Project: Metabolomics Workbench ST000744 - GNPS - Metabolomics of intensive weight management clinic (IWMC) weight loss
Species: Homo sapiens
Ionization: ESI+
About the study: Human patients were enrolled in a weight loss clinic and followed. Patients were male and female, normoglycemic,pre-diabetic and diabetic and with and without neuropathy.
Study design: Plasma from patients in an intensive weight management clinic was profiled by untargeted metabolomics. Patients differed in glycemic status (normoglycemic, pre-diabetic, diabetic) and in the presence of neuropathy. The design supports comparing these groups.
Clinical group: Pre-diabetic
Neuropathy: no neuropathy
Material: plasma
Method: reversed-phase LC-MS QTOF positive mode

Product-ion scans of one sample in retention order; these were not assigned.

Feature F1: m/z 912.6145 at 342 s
184.0731 8
854.5749 100

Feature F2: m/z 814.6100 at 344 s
184.0730 11
756.5560 100
814.6061 25

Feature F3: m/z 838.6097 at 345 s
184.0729 10
780.5576 100
838.6107 25

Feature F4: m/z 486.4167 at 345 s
57.0711 7
71.0866 9
85.1042 8
127.1479 4
141.1597 8
155.1783 9
199.0938 20
253.2914 33
353.3088 46
469.3913 100
469.4573 4
486.4166 94

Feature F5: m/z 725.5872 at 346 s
542.4921 55
666.4844 100

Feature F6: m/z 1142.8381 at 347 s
184.0784 14
703.5767 25
725.5562 35
725.6002 3
726.5565 6
726.5764 8
743.4698 5
778.5330 6
779.5477 6
780.5096 3
780.5598 14
802.4898 5
802.5178 5
802.5621 14
803.5333 6
1142.8318 100

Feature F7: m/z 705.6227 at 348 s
124.9994 5
184.0727 100
185.0758 59
186.0774 32
687.5721 13
703.3320 6

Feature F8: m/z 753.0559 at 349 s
184.0730 37
542.4919 12
543.4958 5
619.4620 9
666.4877 18
667.4710 4
703.5766 69
704.5722 4
725.5543 100
726.5551 8
743.4590 19
753.0529 31

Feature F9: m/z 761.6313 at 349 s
184.0730 21
703.5776 100
761.6277 21

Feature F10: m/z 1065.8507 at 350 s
184.0728 10
666.4870 6
703.5738 100
704.5768 8
725.5570 50
1065.8483 40

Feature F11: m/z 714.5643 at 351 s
184.0730 38
542.4919 17
573.4913 75
666.4838 39
703.5762 100

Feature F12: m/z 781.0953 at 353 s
184.0731 100
185.0750 8
